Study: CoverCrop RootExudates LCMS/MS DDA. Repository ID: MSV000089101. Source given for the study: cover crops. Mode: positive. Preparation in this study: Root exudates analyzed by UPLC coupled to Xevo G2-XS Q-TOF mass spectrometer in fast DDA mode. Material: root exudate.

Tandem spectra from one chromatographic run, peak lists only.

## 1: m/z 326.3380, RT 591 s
- 285.1083 70
- 268.9931 35
- 268.2140 31
- 235.1331 51
- 226.0851 43
- 223.0053 41
- 152.0995 100
- 144.0859 48
- 83.0841 31
- 67.0504 35

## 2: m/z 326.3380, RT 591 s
- 285.1159 100
- 285.0989 58
- 268.9889 59
- 266.9995 65
- 251.0567 46
- 244.2031 62
- 202.0967 46
- 140.0380 76
- 131.0928 46
- 74.1013 85

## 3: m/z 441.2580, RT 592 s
- 433.2502 91
- 397.2612 91
- 302.1119 100
- 298.2875 93
- 251.1048 95
- 241.1327 63
- 215.1683 91
- 187.0100 74
- 163.1599 65
- 137.1390 67

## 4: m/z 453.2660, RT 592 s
- 412.0648 8
- 375.8160 10
- 373.1209 10
- 371.1744 32
- 371.1613 100
- 367.0270 11
- 310.2156 9
- 275.1435 8
- 249.0450 8
- 146.0918 8

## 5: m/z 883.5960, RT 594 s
- 883.6002 100
- 843.0683 4
- 839.4415 4
- 797.9678 6
- 780.7593 8
- 757.9819 5
- 712.9355 6
- 550.1510 6
- 449.2329 4
- 177.0980 5

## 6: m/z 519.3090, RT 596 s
- 502.1830 36
- 440.3669 46
- 423.2026 42
- 344.2181 66
- 342.0521 43
- 317.2199 63
- 217.0925 36
- 187.0874 43
- 121.1039 100
- 110.0944 39

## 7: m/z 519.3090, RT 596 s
- 519.3027 81
- 509.3226 32
- 499.7737 46
- 499.2048 54
- 479.2028 65
- 475.2690 100
- 396.1745 35
- 381.1646 38
- 167.1065 35
- 108.0569 35

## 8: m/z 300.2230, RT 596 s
- 259.0923 9
- 253.1263 8
- 203.8953 15
- 196.1165 9
- 188.1467 8
- 157.0915 7
- 121.1023 7
- 90.0572 100
- 84.0907 8
- 67.0606 12

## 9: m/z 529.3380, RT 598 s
- 407.1819 9
- 392.3665 20
- 391.3631 35
- 369.3983 8
- 365.1430 22
- 325.3260 9
- 324.3302 76
- 210.0903 8
- 207.0430 9
- 206.0473 100

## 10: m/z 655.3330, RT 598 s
- 655.3259 89
- 481.1186 9
- 340.1622 8
- 339.1672 19
- 339.1542 100
- 285.0146 11
- 188.1017 23
- 173.0711 9
- 144.0741 29
- 105.0726 14

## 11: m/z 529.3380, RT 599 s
- 392.3676 14
- 391.3644 35
- 366.1485 6
- 365.1526 13
- 325.3221 9
- 324.3274 69
- 207.0454 8
- 206.0562 30
- 206.0454 100
- 160.9908 6

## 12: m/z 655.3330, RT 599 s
- 655.3304 24
- 440.1567 6
- 369.2096 12
- 340.1577 14
- 339.1611 100
- 188.1128 8
- 151.0859 6
- 129.0497 6
- 123.0486 6
- 105.0731 15

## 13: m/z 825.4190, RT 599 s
- 825.4232 100
- 797.7851 12
- 784.9635 8
- 768.2352 8
- 607.7794 17
- 565.2869 8
- 531.3385 9
- 528.1717 12
- 387.1282 7
- 131.0882 6

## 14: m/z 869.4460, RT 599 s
- 869.4433 100
- 855.7255 3
- 855.4442 3
- 770.1845 4
- 746.9403 4
- 607.3859 3
- 592.8354 6
- 541.2770 6
- 539.2827 11
- 374.1911 3

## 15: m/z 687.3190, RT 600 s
- 637.3640 15
- 625.2324 17
- 400.2099 23
- 371.1754 23
- 371.1614 100
- 340.1643 20
- 339.1616 36
- 339.1452 19
- 164.9294 33
- 89.0643 17

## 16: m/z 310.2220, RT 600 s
- 294.1430 53
- 265.0977 41
- 251.0953 100
- 241.1220 40
- 228.1750 29
- 224.1405 27
- 217.1143 35
- 107.0835 38
- 105.0675 24
- 97.0670 42

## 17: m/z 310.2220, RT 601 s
- 294.1557 100
- 294.1438 64
- 279.1292 60
- 279.1156 36
- 265.1008 36
- 250.1291 45
- 240.1358 45
- 237.1598 56
- 123.1196 32
- 121.1000 37

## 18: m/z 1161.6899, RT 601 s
- 1161.6879 100
- 1135.7501 16
- 1128.0587 11
- 1127.1086 16
- 1069.6753 11
- 959.2217 12
- 942.4404 12
- 865.2930 11
- 801.9826 13
- 719.3392 10

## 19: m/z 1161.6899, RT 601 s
- 1149.0353 60
- 1145.0681 100
- 1122.5591 96
- 1035.5050 47
- 972.2563 67
- 878.4506 42
- 870.5234 49
- 834.5455 58
- 832.7281 56
- 818.3199 49

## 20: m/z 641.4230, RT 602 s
- 623.3228 8
- 559.3175 7
- 503.3027 18
- 430.1397 7
- 371.1710 7
- 228.2065 19
- 227.2094 74
- 227.1979 100
- 177.1161 7
- 127.0755 12

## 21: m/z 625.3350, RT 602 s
- 607.3373 68
- 565.1953 52
- 516.2795 86
- 501.1799 51
- 485.3768 54
- 484.3748 100
- 371.1611 56
- 268.3017 50
- 150.0320 38
- 105.0743 38

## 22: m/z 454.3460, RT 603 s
- 427.2201 12
- 374.1712 24
- 373.1544 28
- 372.1818 29
- 372.1648 100
- 371.1709 49
- 364.1898 10
- 194.1020 13
- 131.0695 11
- 89.0631 13

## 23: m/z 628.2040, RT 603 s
- 593.3044 45
- 537.1860 39
- 374.9716 37
- 360.2026 35
- 307.1009 58
- 303.0929 37
- 265.1108 95
- 244.7730 100
- 244.1813 36
- 140.0712 49

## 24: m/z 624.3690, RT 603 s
- 611.3467 9
- 538.2600 8
- 484.3851 13
- 483.3746 100
- 480.7896 15
- 395.1292 9
- 299.2638 13
- 232.1376 11
- 227.1328 11
- 109.1056 13

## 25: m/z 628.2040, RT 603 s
- 619.4077 42
- 587.2296 41
- 566.7947 24
- 456.9365 30
- 322.7210 26
- 321.1598 27
- 265.1206 40
- 265.1093 100
- 207.0670 32
- 205.1889 23

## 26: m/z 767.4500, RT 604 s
- 767.4460 100
- 745.4478 13
- 726.3287 6
- 655.3143 5
- 604.1589 15
- 530.3210 5
- 524.4684 5
- 523.7020 4
- 438.2606 5
- 407.3303 7

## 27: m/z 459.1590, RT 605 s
- 418.2374 90
- 418.2040 72
- 383.1575 76
- 377.3225 90
- 375.1929 83
- 374.1811 76
- 371.0954 72
- 347.1401 72
- 293.2872 83
- 286.1558 100

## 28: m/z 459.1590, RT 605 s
- 423.2914 80
- 418.2902 78
- 414.2942 56
- 361.2142 51
- 358.9388 59
- 335.8334 51
- 294.0740 88
- 287.2205 51
- 232.1685 61
- 109.1079 100

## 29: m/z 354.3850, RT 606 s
- 313.2130 22
- 255.2657 19
- 254.8705 100
- 193.1199 14
- 164.8791 21
- 151.0850 45
- 137.0591 16
- 123.0554 13
- 109.1062 21
- 103.0816 14

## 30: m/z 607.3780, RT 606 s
- 607.3867 100
- 596.3127 14
- 590.3571 11
- 505.2578 7
- 479.0231 14
- 447.0271 12
- 428.2028 8
- 390.1765 8
- 301.0758 7
- 226.9636 9

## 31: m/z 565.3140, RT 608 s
- 557.2266 100
- 548.4339 22
- 507.3101 22
- 478.2386 25
- 449.2068 23
- 442.8159 52
- 442.7968 41
- 441.8027 37
- 251.2464 43
- 217.0502 37

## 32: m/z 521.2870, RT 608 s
- 439.8062 79
- 380.2218 48
- 330.1027 57
- 285.2466 85
- 277.1927 57
- 271.1317 57
- 265.0804 53
- 232.9881 60
- 190.0900 47
- 174.0294 100

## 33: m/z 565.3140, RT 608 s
- 449.1421 51
- 442.8072 82
- 441.7966 100
- 387.1310 47
- 386.7373 47
- 379.0120 49
- 375.0900 69
- 372.1777 67
- 372.1608 47
- 135.0898 49

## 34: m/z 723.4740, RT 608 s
- 723.4666 100
- 716.2972 17
- 671.2496 15
- 601.0204 16
- 530.1815 17
- 385.7482 16
- 364.1440 12
- 338.8132 11
- 302.3564 13
- 133.0936 17

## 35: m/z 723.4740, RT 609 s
- 723.4753 100
- 701.3721 15
- 699.1582 22
- 686.4107 15
- 622.3483 13
- 589.9919 21
- 495.2351 12
- 443.2182 15
- 432.1236 12
- 277.1686 12

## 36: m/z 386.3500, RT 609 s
- 369.1793 60
- 346.1258 100
- 342.1746 88
- 340.2270 50
- 305.1855 57
- 263.0605 64
- 262.9727 76
- 205.0538 100
- 160.1173 62
- 91.0590 57

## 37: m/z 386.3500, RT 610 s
- 345.2002 52
- 345.1339 70
- 304.2408 100
- 267.1557 66
- 246.1315 66
- 199.1509 58
- 183.1104 86
- 160.1130 66
- 137.1342 58
- 112.0831 54

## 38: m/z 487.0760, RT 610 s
- 449.7516 4
- 429.2026 10
- 402.1737 4
- 391.2145 4
- 383.1433 6
- 372.1610 6
- 365.1516 100
- 365.1357 35
- 275.0280 7
- 229.0718 4

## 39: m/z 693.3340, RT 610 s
- 656.1196 80
- 607.0134 67
- 572.1736 100
- 501.7383 71
- 493.4977 62
- 484.5930 91
- 473.2254 73
- 459.0033 62
- 179.1193 73
- 100.1141 98

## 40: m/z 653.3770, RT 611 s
- 641.3730 37
- 630.8209 21
- 613.2999 100
- 562.3613 19
- 406.3767 30
- 375.2664 24
- 371.1159 19
- 321.2419 17
- 306.8178 18
- 304.8979 18

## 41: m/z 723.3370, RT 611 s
- 685.7101 83
- 601.3171 83
- 574.3151 67
- 535.6749 75
- 478.3506 58
- 463.8093 53
- 391.3077 97
- 383.2350 100
- 191.9396 50
- 71.0425 86

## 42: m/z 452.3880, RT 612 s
- 434.3415 11
- 413.2821 7
- 389.0960 8
- 371.1738 100
- 371.1578 73
- 324.2338 12
- 241.0739 7
- 231.0641 7
- 227.0385 8
- 225.2241 7

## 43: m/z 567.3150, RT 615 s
- 527.3638 100
- 501.3136 100
- 469.2094 67
- 467.2110 78
- 430.3678 92
- 408.9699 83
- 382.7062 92
- 372.1740 61
- 371.1642 64
- 274.1240 78

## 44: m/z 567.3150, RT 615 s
- 567.3206 100
- 550.3812 14
- 527.3578 10
- 479.2306 24
- 449.0791 22
- 354.9555 14
- 320.2014 13
- 255.1023 10
- 175.0451 13
- 133.0906 11

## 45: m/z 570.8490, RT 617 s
- 570.8568 92
- 529.8077 56
- 447.9689 70
- 443.0634 51
- 383.1527 48
- 371.1623 62
- 311.2109 100
- 265.1689 46
- 144.0741 56
- 133.0834 72

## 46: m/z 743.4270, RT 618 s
- 743.4350 100
- 729.3708 4
- 719.3714 5
- 683.4176 6
- 655.3913 4
- 625.8541 5
- 599.8719 4
- 551.3287 9
- 431.1215 4
- 261.2195 4

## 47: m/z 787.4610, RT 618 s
- 787.4548 100
- 746.3498 4
- 742.1791 5
- 739.6055 4
- 716.9678 4
- 624.6814 8
- 580.2108 6
- 386.1874 9
- 354.9170 4
- 123.0483 5

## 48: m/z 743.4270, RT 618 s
- 743.4363 100
- 721.7119 10
- 686.3898 12
- 679.3359 8
- 596.3640 7
- 577.2083 7
- 513.9608 6
- 397.1288 6
- 371.1600 9
- 177.1252 28

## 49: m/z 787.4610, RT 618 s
- 787.4597 100
- 752.4980 9
- 720.3586 5
- 702.2319 6
- 639.3766 5
- 589.1482 5
- 439.0784 5
- 320.3071 9
- 223.8822 6
- 177.1144 5

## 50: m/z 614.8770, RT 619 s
- 582.4702 62
- 498.4315 64
- 441.2715 93
- 232.1275 93
- 189.7803 61
- 188.0969 52
- 164.9231 59
- 149.0310 100
- 140.0785 54
- 103.0615 48

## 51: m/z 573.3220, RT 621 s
- 512.3031 93
- 511.3404 53
- 492.0919 51
- 489.1859 53
- 486.9440 71
- 457.2369 58
- 455.3047 82
- 381.2523 89
- 358.1965 100
- 327.1245 53

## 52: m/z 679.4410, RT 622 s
- 679.4507 100
- 662.2910 35
- 649.8920 27
- 633.7653 27
- 633.2303 25
- 603.1221 26
- 433.9916 31
- 265.1564 39
- 175.1302 47
- 90.0670 27

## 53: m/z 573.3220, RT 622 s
- 501.1981 39
- 491.2628 37
- 404.7973 100
- 370.2829 63
- 317.1504 42
- 295.1524 35
- 285.1293 42
- 165.0875 35
- 133.0919 35
- 87.0419 37

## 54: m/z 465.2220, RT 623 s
- 386.3260 10
- 386.2902 23
- 385.2914 100
- 385.2776 21
- 337.2075 11
- 217.1261 15
- 205.0890 11
- 185.1383 13
- 173.9910 12
- 170.1147 11

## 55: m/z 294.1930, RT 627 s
- 276.1692 49
- 264.1554 49
- 238.1601 51
- 213.1256 86
- 184.1187 67
- 165.0392 100
- 158.0938 51
- 140.9949 51
- 123.0645 82
- 116.0436 53

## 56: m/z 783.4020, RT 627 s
- 783.4044 100
- 725.4461 3
- 695.9725 2
- 613.0829 2
- 586.3400 2
- 561.3208 2
- 556.0772 2
- 555.0684 2
- 252.8083 2
- 215.1878 2

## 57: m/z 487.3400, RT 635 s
- 485.6563 69
- 476.3632 64
- 365.1551 62
- 362.8346 85
- 323.2558 100
- 277.0921 67
- 273.0906 64
- 248.1698 62
- 195.9216 85
- 164.9346 64

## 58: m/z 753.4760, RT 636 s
- 744.3523 71
- 654.9944 65
- 625.1713 71
- 613.2350 71
- 612.3117 62
- 558.7711 71
- 552.6873 65
- 521.1849 79
- 227.1350 100
- 194.1273 71

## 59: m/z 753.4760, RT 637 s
- 753.4857 100
- 725.4629 4
- 712.2925 4
- 630.9640 4
- 623.8593 8
- 596.1970 4
- 526.3560 5
- 279.8932 5
- 207.7843 5
- 167.0988 7

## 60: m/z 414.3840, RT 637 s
- 397.2172 93
- 373.2089 86
- 350.1212 86
- 333.8376 83
- 333.2729 86
- 316.3018 100
- 245.8445 90
- 213.0593 86
- 199.0475 86
- 171.1095 86

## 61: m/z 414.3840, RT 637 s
- 373.2940 53
- 370.9939 53
- 346.9909 47
- 339.2493 100
- 293.1706 57
- 251.9397 89
- 206.1181 51
- 173.0695 66
- 169.1031 47
- 157.1078 49

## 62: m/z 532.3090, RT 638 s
- 409.3702 3
- 408.3446 8
- 312.3042 10
- 312.2892 10
- 311.2958 100
- 253.1572 3
- 222.0495 7
- 102.0926 34

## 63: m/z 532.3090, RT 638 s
- 409.3484 8
- 408.3538 7
- 312.3018 24
- 311.2956 100
- 222.0492 4
- 102.0965 9
- 102.0901 10

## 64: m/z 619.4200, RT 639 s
- 599.2834 42
- 538.9841 37
- 519.8375 47
- 514.0915 44
- 445.2569 53
- 421.2059 67
- 409.2894 42
- 351.3986 67
- 320.3422 100
- 187.0946 51

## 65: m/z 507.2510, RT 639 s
- 466.2438 71
- 462.0783 62
- 426.4034 71
- 426.1877 93
- 412.3916 79
- 367.8122 76
- 350.1272 64
- 344.9386 91
- 228.2347 95
- 102.0641 100

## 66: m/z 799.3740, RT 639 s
- 799.3829 100
- 793.4526 2
- 763.2657 1
- 730.9733 1
- 698.8982 1
- 476.4157 1
- 353.2388 1
- 347.0329 1
- 346.8755 1
- 260.1678 2

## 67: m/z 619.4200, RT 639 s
- 604.3581 44
- 580.2490 52
- 559.3137 72
- 554.9644 85
- 485.0615 100
- 359.2449 80
- 337.2415 50
- 295.2296 48
- 287.1761 43
- 233.1441 41

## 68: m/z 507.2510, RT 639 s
- 487.9547 100
- 400.2557 83
- 385.8611 85
- 384.1328 66
- 301.0595 53
- 299.0217 64
- 286.8299 57
- 275.1224 85
- 216.1911 64
- 180.9069 53

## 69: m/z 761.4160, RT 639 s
- 761.4228 15
- 469.2668 26
- 469.2492 10
- 451.2207 10
- 378.9830 9
- 293.1727 100
- 237.1184 52
- 237.1085 43
- 209.1342 20
- 159.0724 10

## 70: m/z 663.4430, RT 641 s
- 576.2441 33
- 551.3322 41
- 512.6816 75
- 482.7548 45
- 454.8043 31
- 441.2785 41
- 440.7874 33
- 406.9258 33
- 377.0036 41
- 335.0745 100

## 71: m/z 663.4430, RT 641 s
- 655.8865 45
- 623.1157 46
- 621.4114 52
- 603.2010 45
- 481.2107 54
- 446.2704 100
- 358.7165 43
- 331.2554 77
- 170.0549 48
- 133.0863 45

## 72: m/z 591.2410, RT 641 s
- 591.2474 100
- 548.2607 32
- 544.3624 27
- 520.9651 25
- 516.3586 26
- 398.2705 27
- 378.0650 22
- 350.8848 27
- 311.1730 21
- 298.1415 21

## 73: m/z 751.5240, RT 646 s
- 751.5178 100
- 742.3467 19
- 669.9910 11
- 653.3476 23
- 631.2996 11
- 599.3866 19
- 493.7538 11
- 268.1540 11
- 241.1392 17
- 206.1251 16

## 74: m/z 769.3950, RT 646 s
- 769.3875 100
- 761.8940 6
- 684.3304 20
- 658.0153 6
- 633.2996 6
- 501.0988 6
- 499.8038 10
- 361.0377 8
- 328.1073 6
- 222.1848 7

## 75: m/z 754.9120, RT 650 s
- 754.9130 100
- 746.6220 5
- 720.7844 6
- 718.3891 6
- 669.3000 6
- 666.3715 7
- 623.3933 5
- 466.5114 5
- 403.1786 10
- 391.1826 7

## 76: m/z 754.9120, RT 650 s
- 743.4128 29
- 741.1990 82
- 712.3199 100
- 679.2104 27
- 671.1434 33
- 546.7907 33
- 518.3880 42
- 474.8251 27
- 446.7882 27
- 371.1682 40

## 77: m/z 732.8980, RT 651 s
- 732.9021 100
- 722.1903 5
- 693.7920 9
- 692.3397 5
- 562.6770 5
- 537.6965 5
- 464.8648 6
- 459.3391 6
- 273.1202 5
- 189.1503 8

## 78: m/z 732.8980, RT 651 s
- 732.9039 100
- 710.4213 6
- 686.9927 3
- 621.3458 3
- 503.1292 11
- 491.9333 4
- 465.7440 3
- 343.2283 5
- 159.1461 3
- 133.0876 6

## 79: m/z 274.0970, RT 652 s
- 257.2750 100
- 257.1863 19
- 256.0441 19
- 233.1975 23
- 231.1242 22
- 230.2534 23
- 159.1216 22
- 139.0627 23
- 102.0966 22
- 88.0788 53

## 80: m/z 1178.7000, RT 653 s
- 1178.6980 100
- 1164.0825 14
- 1133.1055 17
- 989.0945 16
- 794.0733 12
- 769.1917 12
- 661.7451 20

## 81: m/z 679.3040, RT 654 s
- 679.3132 100
- 661.3934 4
- 645.3412 3
- 638.7874 4
- 601.3883 3
- 579.8799 4
- 549.7899 3
- 500.2211 3
- 401.1467 3
- 373.1586 4

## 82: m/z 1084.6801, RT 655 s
- 1084.6866 100
- 969.2992 67
- 952.0670 54
- 941.9702 48
- 928.3027 41
- 843.6111 38
- 646.0224 38
- 600.7224 41
- 384.2122 48
- 312.1722 41

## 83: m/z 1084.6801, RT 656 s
- 1084.6766 100
- 1043.0673 7
- 1024.9487 9
- 1007.8058 10
- 904.1473 8
- 824.1027 5
- 741.4498 6
- 736.9326 6
- 529.3276 5
- 448.1795 6

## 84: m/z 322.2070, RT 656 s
- 283.0627 5
- 283.0494 3
- 282.0558 39
- 281.2624 3
- 281.0543 100
- 266.0242 7
- 265.0184 27
- 248.9994 7
- 248.9875 8
- 98.9890 3

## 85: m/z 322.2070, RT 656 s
- 282.0687 15
- 282.0515 16
- 281.0526 100
- 266.0226 16
- 265.0383 6
- 265.0200 39
- 249.9997 7
- 248.9907 11
- 167.1467 4
- 91.0530 5

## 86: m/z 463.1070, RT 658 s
- 423.2964 13
- 282.0509 13
- 281.0514 100
- 267.0195 12
- 267.0068 28
- 266.9930 18
- 258.1949 18
- 223.0637 76
- 208.0360 14
- 207.0376 36

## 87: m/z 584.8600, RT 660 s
- 573.6149 34
- 569.3959 41
- 499.4285 45
- 464.7243 54
- 425.8854 38
- 412.1820 54
- 396.1618 34
- 385.1839 42
- 367.8994 64
- 306.2680 100

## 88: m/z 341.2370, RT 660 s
- 324.2020 89
- 301.1497 59
- 301.0720 100
- 281.1032 59
- 267.1905 62
- 260.1559 50
- 229.0397 46
- 217.1830 54
- 150.0648 68
- 133.0657 41

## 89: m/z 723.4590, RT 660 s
- 706.6021 100
- 592.0844 71
- 455.3195 68
- 455.2854 71
- 430.7971 68
- 401.1384 68
- 397.1945 90
- 301.0759 87
- 273.1742 65
- 59.0633 84

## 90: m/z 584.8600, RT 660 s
- 549.3400 39
- 537.7938 85
- 462.2913 100
- 458.0367 49
- 408.0060 54
- 385.1904 75
- 301.0874 72
- 233.1740 46
- 125.0996 43
- 115.0865 39

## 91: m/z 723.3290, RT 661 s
- 641.2831 45
- 596.9101 57
- 569.7896 48
- 519.8770 100
- 496.6941 48
- 465.1468 55
- 441.3060 50
- 371.1619 48
- 295.2022 66
- 233.1850 59

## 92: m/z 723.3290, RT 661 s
- 710.7552 48
- 682.1780 54
- 658.2631 48
- 641.6165 39
- 633.0251 39
- 570.7563 100
- 443.9075 46
- 417.0342 37
- 383.1916 37
- 333.9564 44

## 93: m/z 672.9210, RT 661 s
- 667.3716 100
- 630.3457 70
- 474.9420 88
- 380.8874 70
- 363.8602 91
- 319.2919 67
- 308.0324 70
- 278.8112 79
- 270.1162 79
- 133.0883 79

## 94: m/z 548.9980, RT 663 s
- 549.0010 100
- 526.3358 44
- 499.3654 27
- 460.1812 26
- 399.1597 27
- 390.7209 27
- 301.0970 59
- 267.9226 36
- 173.1414 27
- 145.0689 32

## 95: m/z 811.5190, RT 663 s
- 799.1027 69
- 770.5327 78
- 675.7977 78
- 669.3337 59
- 411.7424 87
- 398.1432 56
- 385.1858 100
- 325.1642 100
- 323.1689 56
- 310.8878 56

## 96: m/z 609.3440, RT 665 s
- 521.2329 100
- 506.3266 44
- 499.3092 50
- 459.7406 55
- 443.2528 55
- 436.2864 41
- 364.2390 39
- 301.0838 42
- 158.1214 39
- 131.1030 47

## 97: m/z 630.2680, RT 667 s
- 612.4040 100
- 563.3159 64
- 546.4165 41
- 508.8774 45
- 495.5514 99
- 350.2503 48
- 349.0805 57
- 283.8479 36
- 254.8768 44
- 133.0802 37

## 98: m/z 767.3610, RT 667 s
- 767.3513 100
- 716.7109 13
- 680.1010 17
- 664.3350 12
- 635.3068 13
- 605.9581 12
- 418.7315 18
- 409.7249 11
- 122.0665 13
- 115.1136 14

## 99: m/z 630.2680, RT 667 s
- 593.3539 79
- 570.9766 90
- 548.9813 56
- 534.0394 100
- 459.2197 64
- 401.7577 56
- 393.0661 74
- 342.0744 74
- 299.2933 85
- 241.1961 62

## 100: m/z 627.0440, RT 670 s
- 528.3609 67
- 413.1718 39
- 407.0489 41
- 406.8575 52
- 350.2254 36
- 295.0389 38
- 283.9758 100
- 242.8550 41
- 211.0973 47
- 177.1140 44

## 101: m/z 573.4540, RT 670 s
- 532.2600 24
- 530.3823 21
- 496.2959 23
- 488.3753 20
- 471.0995 17
- 465.9107 18
- 309.0489 17
- 292.2069 100
- 292.1928 55
- 249.1899 20

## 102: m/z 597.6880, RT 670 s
- 563.3909 96
- 558.2752 82
- 542.2394 96
- 523.3276 71
- 517.1210 71
- 479.3484 71
- 388.0146 82
- 371.2336 100
- 291.0780 93
- 124.0807 86

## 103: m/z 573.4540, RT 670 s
- 503.3177 43
- 492.0369 35
- 490.3323 96
- 453.0404 20
- 363.2167 20
- 293.2119 44
- 293.1985 20
- 292.2006 100
- 171.0595 20
- 144.0751 18

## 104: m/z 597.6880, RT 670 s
- 557.3937 100
- 523.3836 86
- 407.3294 74
- 371.0548 56
- 331.2083 54
- 323.9503 62
- 308.0055 98
- 222.0518 50
- 213.1313 72
- 133.9804 50

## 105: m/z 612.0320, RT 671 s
- 536.9639 40
- 531.0250 58
- 527.1699 100
- 472.6728 49
- 471.1809 47
- 368.2010 42
- 338.9466 44
- 335.7776 44
- 256.8299 40
- 124.0507 42

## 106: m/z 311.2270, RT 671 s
- 276.1790 7
- 271.2869 31
- 270.2929 55
- 270.2764 100
- 213.1459 7
- 211.1856 7
- 188.9189 12
- 156.0699 8
- 83.0855 7
- 71.0497 9

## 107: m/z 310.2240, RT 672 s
- 270.2895 98
- 270.2767 100
- 267.0392 9
- 207.1099 10
- 206.1475 10
- 179.0715 10
- 170.0198 10
- 123.1204 14
- 100.0792 14
- 95.0890 8

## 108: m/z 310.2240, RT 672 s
- 270.2887 66
- 270.2760 100
- 269.2699 9
- 269.2522 7
- 218.0878 7
- 205.7804 8
- 181.1116 7
- 110.1142 7
- 88.0817 7
- 81.0727 6

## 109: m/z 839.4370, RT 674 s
- 839.4445 100
- 816.9425 4
- 754.1801 4
- 709.8505 7
- 709.0817 4
- 621.4414 4
- 588.4088 6
- 385.2495 4
- 319.1223 5
- 239.2325 4

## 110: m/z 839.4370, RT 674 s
- 839.4426 100
- 781.4887 7
- 697.3788 6
- 690.4916 6
- 685.8241 9
- 618.9828 6
- 597.3423 6
- 565.1572 24
- 438.0145 7
- 210.1204 6

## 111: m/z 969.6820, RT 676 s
- 969.6803 100
- 929.1042 3
- 888.9499 2
- 883.1660 3
- 726.0647 3
- 718.8357 2
- 696.7261 2
- 631.0742 4
- 535.5961 3
- 117.9578 3

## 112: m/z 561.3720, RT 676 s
- 504.8102 15
- 406.7258 100
- 389.1817 19
- 385.1840 18
- 368.7871 14
- 192.9416 12
- 191.1829 12
- 149.1342 15
- 135.0694 14
- 123.1210 28

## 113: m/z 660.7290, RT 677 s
- 627.4042 69
- 621.2516 67
- 496.8247 64
- 385.2668 58
- 311.2937 69
- 293.2744 81
- 278.1427 69
- 220.0958 75
- 217.0935 67
- 135.1256 100

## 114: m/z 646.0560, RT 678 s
- 628.2170 51
- 623.8683 53
- 613.8889 49
- 587.6618 100
- 563.9601 53
- 445.7320 77
- 399.0550 72
- 177.1167 58
- 136.9564 49
- 133.0943 58

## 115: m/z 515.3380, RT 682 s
- 499.3582 73
- 475.3318 61
- 395.1534 78
- 380.9711 61
- 375.0242 56
- 368.8155 100
- 317.1292 54
- 265.2613 73
- 221.0750 54
- 192.1145 51

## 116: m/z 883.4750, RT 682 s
- 883.4633 100
- 824.5212 7
- 802.9732 8
- 644.0816 6
- 576.7794 6
- 509.3481 8
- 495.1601 5
- 433.2838 6
- 393.1342 7
- 158.0993 7

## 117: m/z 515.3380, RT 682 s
- 475.3165 73
- 457.3142 100
- 457.2878 91
- 405.1562 70
- 393.9711 67
- 382.7071 76
- 336.1353 73
- 274.1721 73
- 229.1488 61
- 200.0029 61

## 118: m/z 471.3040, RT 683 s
- 431.3213 70
- 431.2637 100
- 431.0119 80
- 344.2232 70
- 311.2491 73
- 250.1453 67
- 237.1351 63
- 233.0757 63
- 187.0626 77
- 164.9308 73
